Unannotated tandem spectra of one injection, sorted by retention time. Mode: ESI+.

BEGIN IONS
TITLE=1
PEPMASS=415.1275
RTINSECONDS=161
162.0588 100
163.0620 11
190.0534 21
191.0573 2
208.0638 42
209.0672 4
END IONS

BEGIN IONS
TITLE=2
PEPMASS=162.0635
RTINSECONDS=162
79.0594 3
89.0434 44
90.0450 4
91.0585 4
95.0533 2
105.0491 6
106.0699 6
107.0536 13
116.0535 100
117.0382 2
117.0587 12
133.0561 7
134.0637 35
135.0673 2
144.0487 60
145.0519 6
END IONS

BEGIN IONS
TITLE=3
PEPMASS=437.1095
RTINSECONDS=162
116.0759 2
162.0587 30
163.0616 4
190.0533 5
208.0637 8
229.1583 3
230.0456 100
231.0484 13
233.1522 3
246.0095 3
256.0523 2
264.0216 7
282.0314 17
283.0348 3
300.0427 3
END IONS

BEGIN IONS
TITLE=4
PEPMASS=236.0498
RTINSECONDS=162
84.0876 5
106.0694 4
116.0532 12
120.0851 6
130.0703 5
133.0571 34
134.0639 22
144.0484 17
145.0554 4
146.0636 7
148.0426 8
160.0423 6
161.0506 45
162.0588 100
163.0632 8
174.0257 5
176.0751 13
178.0547 30
190.0535 6
192.0373 4
208.0099 6
208.0649 4
210.0494 7
217.9892 5
220.0318 10
226.0162 5
228.0591 9
233.9887 4
END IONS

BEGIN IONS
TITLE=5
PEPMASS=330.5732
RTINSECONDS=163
70.0716 2
84.0857 5
86.1020 2
110.0751 4
130.0906 7
134.0644 4
144.0485 4
162.0589 100
163.0623 8
190.0535 5
192.0369 4
202.0214 7
208.0630 6
210.0471 7
220.0316 7
228.0576 5
236.0279 3
238.0415 11
246.0091 7
254.0364 6
256.0527 14
264.0219 14
268.1935 7
282.0315 34
282.1842 2
283.0343 3
300.0411 6
END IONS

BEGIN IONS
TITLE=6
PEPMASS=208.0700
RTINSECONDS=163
92.0543 2
116.0538 15
134.0641 17
144.0485 27
145.0515 2
148.0434 9
162.0589 100
163.0618 7
END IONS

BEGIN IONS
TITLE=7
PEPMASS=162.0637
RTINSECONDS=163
79.0600 3
89.0434 45
90.0444 2
91.0584 4
95.0539 2
105.0498 3
106.0693 6
107.0533 14
116.0537 100
117.0586 11
133.0562 8
134.0640 39
135.0664 3
144.0490 69
145.0525 5
END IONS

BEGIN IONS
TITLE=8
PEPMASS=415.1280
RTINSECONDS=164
162.0589 100
163.0622 10
190.0533 20
191.0567 2
208.0639 45
209.0668 5
END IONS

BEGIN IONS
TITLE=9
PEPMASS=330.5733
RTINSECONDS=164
84.0854 3
130.0906 3
134.0639 3
144.0475 3
162.0590 100
163.0616 9
190.0545 5
192.0367 4
202.0210 6
208.0632 5
210.0472 6
220.0307 9
228.0579 6
229.1583 2
236.0273 3
238.0424 12
246.0113 7
254.0369 7
256.0525 13
264.0213 18
265.0256 2
268.1943 4
282.0316 38
283.0330 3
300.0412 8
END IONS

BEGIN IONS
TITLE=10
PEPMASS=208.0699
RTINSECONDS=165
92.0542 2
116.0536 14
134.0640 18
144.0486 27
145.0518 2
148.0434 9
162.0589 100
163.0619 7
END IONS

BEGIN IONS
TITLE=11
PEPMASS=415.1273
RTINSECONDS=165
162.0589 100
163.0620 10
190.0533 22
191.0566 3
208.0638 41
209.0672 5
END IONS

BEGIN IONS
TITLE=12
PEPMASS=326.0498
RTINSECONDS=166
70.0701 8
118.0893 10
162.0589 57
163.0635 7
190.0113 11
190.0521 8
220.0332 10
232.0314 29
233.0391 95
234.0439 17
246.0469 79
247.0510 12
252.0025 10
260.0262 25
261.0341 82
262.0386 17
264.0053 35
265.0105 22
266.0167 7
279.0271 31
279.9984 100
280.0347 11
281.0011 17
281.9966 7
295.0238 57
308.0299 80
309.0301 7
310.0255 8
END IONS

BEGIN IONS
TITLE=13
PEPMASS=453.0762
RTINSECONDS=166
86.1010 58
110.0739 8
129.1084 10
132.1074 8
136.0781 7
156.0791 5
162.0588 54
163.0631 6
166.0871 5
187.1417 4
190.0524 14
199.1865 5
202.0199 4
208.0643 15
220.0309 5
238.0397 5
245.1887 100
246.0175 21
246.1943 15
247.1112 7
248.0217 4
254.0376 7
256.0519 15
264.0188 20
265.0272 6
282.0320 65
283.0328 5
300.0446 9
END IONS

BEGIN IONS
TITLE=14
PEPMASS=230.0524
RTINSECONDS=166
84.0850 12
86.1000 14
116.0517 7
116.0767 11
118.0690 9
130.0693 27
135.0687 8
143.0761 42
144.0499 16
144.0832 27
146.0643 13
147.1155 6
148.0421 6
154.0688 19
156.0872 9
157.0919 22
158.0314 7
158.1001 100
159.1048 11
162.0593 40
163.0630 11
168.0857 28
169.0878 7
174.0302 6
188.0739 6
212.0412 11
226.0491 6
END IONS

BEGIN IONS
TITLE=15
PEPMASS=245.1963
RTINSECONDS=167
69.0747 4
84.0854 8
86.1013 57
91.0552 4
98.0637 3
106.0700 3
116.0534 12
120.0838 6
130.0900 6
134.0643 10
136.0812 8
144.0488 18
147.1168 4
155.1223 7
162.0592 100
163.0610 4
174.0287 6
190.0193 4
192.0361 8
202.0198 8
208.0331 5
210.0484 13
218.0159 6
220.0330 11
228.0583 13
230.0850 4
236.0237 9
238.0427 25
END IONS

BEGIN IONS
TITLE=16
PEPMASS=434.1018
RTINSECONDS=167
86.1005 6
110.0755 5
120.0846 5
140.0738 3
147.1174 3
149.0632 2
162.0589 67
163.0436 7
163.0609 5
187.1474 5
190.0531 16
191.0724 6
203.1065 4
208.0643 19
209.0658 3
217.1221 7
225.0749 4
229.1561 3
230.0455 100
231.0488 4
238.0422 3
244.1681 3
246.0104 5
256.0515 3
264.0193 11
282.0319 38
283.0356 4
300.0412 6
END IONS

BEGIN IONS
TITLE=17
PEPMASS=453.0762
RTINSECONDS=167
84.0860 15
86.1020 87
102.0599 8
110.0744 24
120.0850 10
129.1059 33
130.0910 13
136.0810 13
147.0813 8
147.1155 11
162.0578 83
175.1196 11
190.0528 14
199.0792 12
208.0646 32
220.0313 8
238.0416 8
245.1253 12
245.1905 100
246.0130 16
246.1951 9
251.1061 8
256.0536 11
264.0201 31
282.0301 76
283.0328 13
300.0394 11
334.1499 8
END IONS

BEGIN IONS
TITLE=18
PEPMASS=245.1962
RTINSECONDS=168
69.0750 6
70.0706 6
84.0852 18
85.0335 6
86.1011 100
87.1048 7
91.0592 5
102.0968 4
110.0759 7
120.0855 12
130.0694 5
130.0912 8
131.0910 5
132.1056 5
134.0639 5
144.0479 6
155.1219 10
162.0592 54
188.0384 8
192.0370 6
202.0166 7
209.1012 5
210.0470 8
220.0300 7
228.0565 6
230.0855 7
236.0300 5
238.0398 11
END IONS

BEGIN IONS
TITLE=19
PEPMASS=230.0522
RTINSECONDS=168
74.0291 4
84.0843 6
86.1012 9
103.0596 5
110.0762 14
116.0743 7
118.0695 14
130.0701 24
131.0722 5
141.0724 6
142.0713 4
143.0771 41
144.0833 15
146.0635 14
147.1193 4
154.0679 11
156.0835 12
157.0925 14
158.0332 7
158.1008 100
159.1017 12
162.0576 11
167.0780 13
168.0856 26
169.0926 10
172.0748 4
200.0781 11
212.0411 10
END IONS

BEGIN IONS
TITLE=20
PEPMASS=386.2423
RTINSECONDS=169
70.0703 6
72.0868 6
83.0657 4
84.0863 3
86.1002 4
95.0656 13
110.0756 100
111.0780 10
112.0914 5
129.1053 7
136.0787 10
143.1217 3
147.1146 3
156.0808 58
162.0595 6
169.1012 3
169.1401 3
171.1528 10
173.0976 4
199.1503 4
244.1721 3
322.2161 6
338.2083 8
340.1783 3
340.2266 79
341.2287 15
342.2380 10
384.2182 12
END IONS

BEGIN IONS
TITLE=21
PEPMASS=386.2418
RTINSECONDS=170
70.0708 4
72.0869 4
83.0655 4
84.0867 6
86.1025 9
95.0662 10
110.0756 100
111.0610 3
111.0783 8
112.0902 7
116.0766 4
130.0685 3
130.0898 6
136.0793 9
143.1219 3
152.0764 4
156.0812 49
157.0820 5
162.0587 3
170.0656 3
213.1544 3
217.1196 3
338.2099 9
339.2132 3
340.2257 69
341.2252 15
342.2413 11
384.2137 7
END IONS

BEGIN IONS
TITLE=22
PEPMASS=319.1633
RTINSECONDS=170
86.1014 5
110.0763 7
111.0592 4
120.0836 6
129.1068 4
132.0488 4
140.0862 4
146.0656 4
150.0594 7
151.0652 4
151.1281 13
162.0588 4
187.0910 5
202.1040 4
231.0798 26
233.1423 7
235.1845 6
242.0967 3
257.1050 3
259.1217 34
260.1220 4
277.1327 100
278.1367 11
278.2276 10
280.2043 4
284.1176 15
302.1284 39
303.1287 5
END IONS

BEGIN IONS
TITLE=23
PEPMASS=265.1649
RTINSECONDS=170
70.0714 6
72.0872 13
91.0579 5
103.0586 10
110.0750 8
116.0758 15
117.0373 15
120.0852 89
121.0874 6
137.0644 5
145.0327 75
146.0371 5
146.0648 7
148.0263 27
149.0628 20
162.0582 5
166.0898 5
176.0206 12
177.0593 100
178.0355 8
178.0636 6
194.0313 5
202.0383 5
203.0497 7
219.0625 14
221.0583 10
247.0743 10
248.0414 4
END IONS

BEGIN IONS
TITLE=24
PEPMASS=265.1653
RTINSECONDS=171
70.0701 4
72.0857 14
84.0860 4
89.0428 4
91.0586 2
93.0742 3
103.0593 11
104.0594 3
110.0752 3
116.0749 18
117.0378 16
120.0848 100
121.0885 8
130.0692 2
145.0324 60
146.0360 5
148.0250 3
149.0641 14
150.0667 3
166.0889 4
177.0585 69
178.0631 5
202.0358 2
203.0462 2
218.0838 3
219.0655 3
221.0582 9
247.0742 5
END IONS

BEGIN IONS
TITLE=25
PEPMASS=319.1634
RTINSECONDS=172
86.1013 6
110.0752 6
111.0580 3
120.0844 5
132.0482 4
136.0777 3
140.0853 4
146.0642 3
150.0594 5
151.0650 6
151.1263 20
230.0905 3
231.0802 26
232.0848 4
233.0959 3
233.1438 11
235.1842 9
257.1057 4
259.1220 34
260.1230 6
276.2097 3
277.1323 100
278.1356 11
278.2264 15
280.2040 7
284.1177 16
302.1282 33
303.1299 5
END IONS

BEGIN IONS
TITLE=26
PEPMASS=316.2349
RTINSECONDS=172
70.0709 3
72.0864 8
84.0853 6
86.1014 11
110.0759 6
111.0604 3
116.0748 5
120.0855 4
129.1067 5
130.0904 5
132.0487 4
140.0857 5
150.0603 7
151.0655 3
171.1537 9
173.1328 7
187.0902 6
230.0922 3
231.0795 28
233.1419 10
242.0927 3
257.1091 3
259.1219 41
260.1106 3
277.1323 100
278.1366 3
284.1176 16
302.1269 30
END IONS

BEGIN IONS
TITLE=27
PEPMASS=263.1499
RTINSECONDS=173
70.0708 6
72.0856 5
103.0585 13
116.0749 22
117.0377 4
120.0851 100
121.0886 7
145.0324 13
149.0634 4
177.0591 14
203.0494 2
221.0594 4
END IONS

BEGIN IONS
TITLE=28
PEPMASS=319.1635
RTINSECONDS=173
86.1009 3
110.0755 3
111.0590 3
126.0710 2
132.0485 6
134.0631 2
140.0863 3
150.0592 6
151.0654 5
151.1275 2
187.0901 4
202.1007 3
230.0942 4
231.0797 29
232.0837 4
233.1423 9
242.0947 2
257.1053 3
259.1220 35
260.1227 5
277.1327 100
278.1360 14
278.2258 3
284.1174 15
285.1212 2
302.1283 34
303.1320 4
END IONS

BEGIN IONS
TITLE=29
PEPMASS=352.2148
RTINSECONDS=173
84.0856 19
86.1015 75
88.0439 16
110.0757 42
120.0836 9
129.1068 73
130.0894 14
136.0790 21
141.1068 22
142.1274 10
143.1219 20
146.0651 18
147.1169 31
156.0816 17
156.1062 45
157.1028 15
165.0605 11
182.0852 14
183.1155 14
184.1053 11
187.1478 52
201.1264 100
202.1312 9
209.0971 14
215.1429 19
226.1209 16
244.1344 20
261.1599 42
END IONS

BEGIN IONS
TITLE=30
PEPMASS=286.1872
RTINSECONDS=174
70.0703 15
72.0861 14
84.0853 13
86.1013 98
110.0761 15
112.0797 8
116.0751 77
120.0847 14
129.1059 45
130.0692 7
130.0901 13
135.0966 8
143.1222 100
146.0892 10
147.1172 8
156.0735 11
157.0712 6
159.0956 21
160.0997 9
171.0948 14
172.0874 6
183.0978 7
185.0990 7
186.1067 17
187.1064 6
214.1013 47
260.1075 11
267.1334 6
END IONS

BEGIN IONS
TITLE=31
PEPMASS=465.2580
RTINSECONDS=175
70.0704 31
86.1008 32
100.0809 59
104.0574 45
110.0766 32
116.0749 25
120.0850 28
129.1061 64
130.0902 71
136.0797 42
147.1169 39
166.0902 25
169.1384 100
171.1524 41
173.0953 25
187.1491 21
197.1331 58
199.1117 24
201.1115 26
201.1648 31
204.1386 52
209.1058 22
227.1072 54
237.0989 28
268.1695 26
305.1851 63
328.1547 49
399.7245 45
END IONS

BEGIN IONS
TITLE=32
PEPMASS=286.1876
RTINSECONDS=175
70.0714 18
72.0880 8
84.0859 32
86.1014 87
107.0548 6
110.0765 19
116.0745 66
117.0773 7
120.0858 15
128.1115 8
129.1055 46
130.0899 7
132.0851 9
143.1215 100
144.0854 6
146.0890 6
147.1178 11
156.0748 18
159.0968 22
171.0947 17
185.0979 11
186.1061 13
214.1004 45
215.1026 11
217.1121 9
242.0960 6
260.1057 10
267.1369 6
END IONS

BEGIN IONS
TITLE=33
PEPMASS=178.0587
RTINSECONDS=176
69.0035 7
84.0874 6
92.0549 4
93.0384 4
104.0535 10
105.0395 7
108.0492 4
110.0645 12
111.0482 5
130.0347 4
132.0483 100
133.0496 3
136.0429 11
160.0434 13
END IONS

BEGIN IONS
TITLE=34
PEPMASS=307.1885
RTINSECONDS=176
70.0705 100
72.0867 14
84.0856 31
86.1012 27
91.0594 13
110.0751 58
112.0913 88
116.0750 11
120.0848 24
128.0750 19
129.1073 24
130.0696 13
130.0902 14
136.0792 23
137.0641 35
146.0308 35
146.0627 13
147.1163 11
156.0814 15
158.0964 10
170.1001 44
173.1315 11
175.1229 10
203.0372 24
220.1843 11
221.0460 22
221.1054 13
267.1102 10
END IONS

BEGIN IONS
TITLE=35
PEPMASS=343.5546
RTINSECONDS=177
70.0715 18
84.0855 51
86.1015 49
108.0487 31
110.0742 15
116.0750 22
126.0591 13
127.0915 31
129.1063 100
130.0909 34
131.0857 31
136.0782 12
141.1064 36
147.1167 23
152.0751 13
155.1224 16
159.0794 14
166.0557 24
169.1002 18
169.1375 38
186.1281 32
197.1305 23
200.1420 22
201.1285 20
297.1480 23
298.1516 12
311.1722 32
341.1793 17
END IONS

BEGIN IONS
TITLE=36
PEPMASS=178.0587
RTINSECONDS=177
69.0029 4
77.0433 3
93.0388 5
104.0551 7
105.0488 9
110.0644 9
130.0694 4
132.0483 100
133.0530 6
136.0438 12
150.0604 5
160.0427 9
END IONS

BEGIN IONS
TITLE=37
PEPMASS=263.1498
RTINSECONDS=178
70.0705 6
93.0738 2
103.0586 11
110.0755 3
116.0746 24
120.0848 100
121.0887 7
END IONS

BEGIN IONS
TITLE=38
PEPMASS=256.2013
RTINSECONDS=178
93.0751 2
94.0694 3
96.0854 4
108.0851 3
109.0909 2
110.0761 2
110.1010 2
120.0856 3
122.1005 3
124.1165 4
192.1778 3
218.1582 3
220.1733 56
221.1759 6
238.1835 100
239.1861 11
END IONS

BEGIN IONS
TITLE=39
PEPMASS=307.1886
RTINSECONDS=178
70.0704 100
71.0751 8
84.0857 17
86.1010 13
95.0652 5
107.0538 5
110.0752 18
112.0912 81
113.0944 9
120.0844 9
128.0743 13
129.1063 9
130.0680 5
130.0915 12
136.0802 20
137.0390 7
137.0631 38
146.0311 6
146.0621 6
147.1165 6
156.0808 8
159.0943 5
170.1010 16
175.1218 9
203.0392 6
221.0482 7
264.1757 6
305.1520 5
END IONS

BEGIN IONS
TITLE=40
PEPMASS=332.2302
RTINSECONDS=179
72.0866 7
74.0648 5
84.0501 4
86.1012 10
101.0760 11
105.0613 16
110.0757 6
110.1009 3
120.0478 5
120.0856 7
121.0888 4
128.1110 20
129.1084 10
132.0485 62
133.0535 7
146.0647 10
155.1203 5
167.0739 3
173.1323 100
174.1347 6
187.1482 4
188.0737 12
201.1286 3
216.1180 6
231.1720 4
244.1114 25
313.0958 3
330.1229 33
END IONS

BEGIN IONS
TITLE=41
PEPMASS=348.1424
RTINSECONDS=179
86.1007 12
105.0614 12
110.0755 8
120.0837 5
127.0905 6
129.1060 16
130.0905 5
132.0484 62
133.0533 7
136.0798 7
147.1180 8
150.0609 5
155.0842 6
173.1324 7
176.0731 7
187.1108 9
188.0952 4
201.1282 6
216.1164 6
244.1113 44
245.1143 5
248.1422 22
249.1292 7
313.0975 7
329.1143 6
330.1222 100
331.1239 16
332.1265 6
END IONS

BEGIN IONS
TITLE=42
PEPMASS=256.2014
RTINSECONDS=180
84.0861 3
93.0741 3
94.0701 3
96.0855 6
107.0885 2
108.0857 5
109.0939 3
110.0751 2
110.1006 3
120.0864 2
122.1007 5
124.1165 4
180.1411 2
192.1787 3
218.1572 2
220.1729 60
221.1760 7
225.0571 4
238.1833 100
239.1865 14
END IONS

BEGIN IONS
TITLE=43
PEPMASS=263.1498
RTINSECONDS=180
70.0706 6
84.0863 2
103.0586 12
116.0748 23
120.0850 100
121.0877 6
190.0536 2
END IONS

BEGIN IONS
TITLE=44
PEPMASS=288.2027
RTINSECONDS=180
70.0708 5
72.0865 33
84.0856 7
86.1012 26
103.0588 3
110.0764 5
116.0745 9
120.0852 5
129.1063 100
130.0724 3
130.0894 5
130.1089 9
132.1064 12
136.0813 4
143.1218 16
144.0827 2
146.0654 3
156.0853 4
157.1012 9
159.0921 3
168.0850 4
170.0995 18
171.1169 4
175.1215 3
180.0856 5
184.0822 3
215.1044 4
216.1025 7
END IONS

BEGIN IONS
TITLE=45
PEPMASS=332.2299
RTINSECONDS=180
70.0709 6
72.0858 6
84.0500 5
84.0855 4
86.1019 8
101.0755 6
105.0622 25
120.0482 6
120.0845 8
128.1112 12
129.1058 9
130.0910 7
132.0484 100
133.0531 14
136.0797 4
144.0847 8
146.0635 20
147.1160 5
159.0961 6
173.1322 47
187.1496 4
188.0754 30
216.1176 10
225.1068 5
244.1111 39
245.1146 5
313.0965 5
330.1219 37
END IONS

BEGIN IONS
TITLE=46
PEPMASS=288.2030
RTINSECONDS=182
70.0701 15
72.0866 49
84.0860 15
86.1015 59
110.0742 21
116.0751 11
118.0691 10
120.0831 12
129.1066 78
130.0702 13
130.0905 14
130.1271 27
132.0877 11
132.1058 40
143.1225 37
146.0638 17
156.0856 13
157.0998 10
168.0854 20
170.1000 100
171.1033 18
180.0844 20
189.1280 26
198.0946 12
210.0965 10
216.1052 30
226.0902 11
286.1073 12
END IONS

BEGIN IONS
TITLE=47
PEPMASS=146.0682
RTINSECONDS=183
91.0598 11
92.0637 2
95.0538 4
101.0426 6
103.0585 2
105.0484 13
117.0614 9
118.0677 8
128.0532 100
129.0507 35
130.0476 5
END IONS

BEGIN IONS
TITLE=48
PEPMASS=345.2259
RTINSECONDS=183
72.0849 36
84.0858 38
86.1011 58
110.0748 20
120.0861 17
124.0816 21
127.0906 28
129.1067 18
130.0702 15
130.0898 21
132.1051 21
136.0784 15
141.1067 42
142.0906 41
146.0650 23
147.1192 16
155.1229 14
166.0929 32
169.1008 34
187.1117 100
197.1328 16
201.1270 84
204.1778 43
212.0948 26
229.1222 24
247.0538 16
247.1318 14
267.2107 33
END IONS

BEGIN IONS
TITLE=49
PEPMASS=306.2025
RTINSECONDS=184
70.0707 14
72.0833 13
84.0855 14
86.1017 29
110.0757 26
120.0858 30
129.1052 23
132.0842 20
136.0781 15
137.0651 11
144.0840 18
146.0644 100
147.1160 18
159.0942 33
170.0638 12
188.0751 80
189.0778 12
192.0717 13
202.0223 11
205.0996 13
210.1527 36
220.0340 14
228.1627 61
238.0403 18
246.1731 31
248.0254 20
258.0476 21
266.0367 33
END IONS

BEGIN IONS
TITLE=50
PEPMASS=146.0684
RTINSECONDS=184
77.0436 3
91.0586 11
95.0520 2
101.0429 3
105.0481 7
117.0616 10
118.0692 6
119.0544 2
128.0536 100
129.0498 29
130.0497 4
END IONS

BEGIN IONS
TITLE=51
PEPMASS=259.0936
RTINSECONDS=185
70.0705 4
84.0842 7
93.0741 3
103.0582 8
106.0689 4
116.0760 12
120.0849 43
128.0531 9
129.1056 3
131.0656 6
133.0797 6
146.0649 10
150.0591 5
158.0753 8
170.0748 31
188.0853 100
189.0889 11
206.0992 6
214.0651 86
215.0632 15
216.0795 14
221.1748 5
232.0744 83
233.0771 7
234.1275 9
239.1885 4
241.0735 6
257.1947 6
END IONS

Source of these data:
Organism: Mus musculus
Mass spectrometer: impact
Latitude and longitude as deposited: 32.84 N, 117.26 W
Method: LC-MS C18 positive ESI, maXis Impact
Extract: 50% methanol
Time: day 24 post-infection
Health: Chagas disease (infected)
Treatment: Trypanosoma cruzi infection (CL+Luc)
Infection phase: post
Material: feces
Accession: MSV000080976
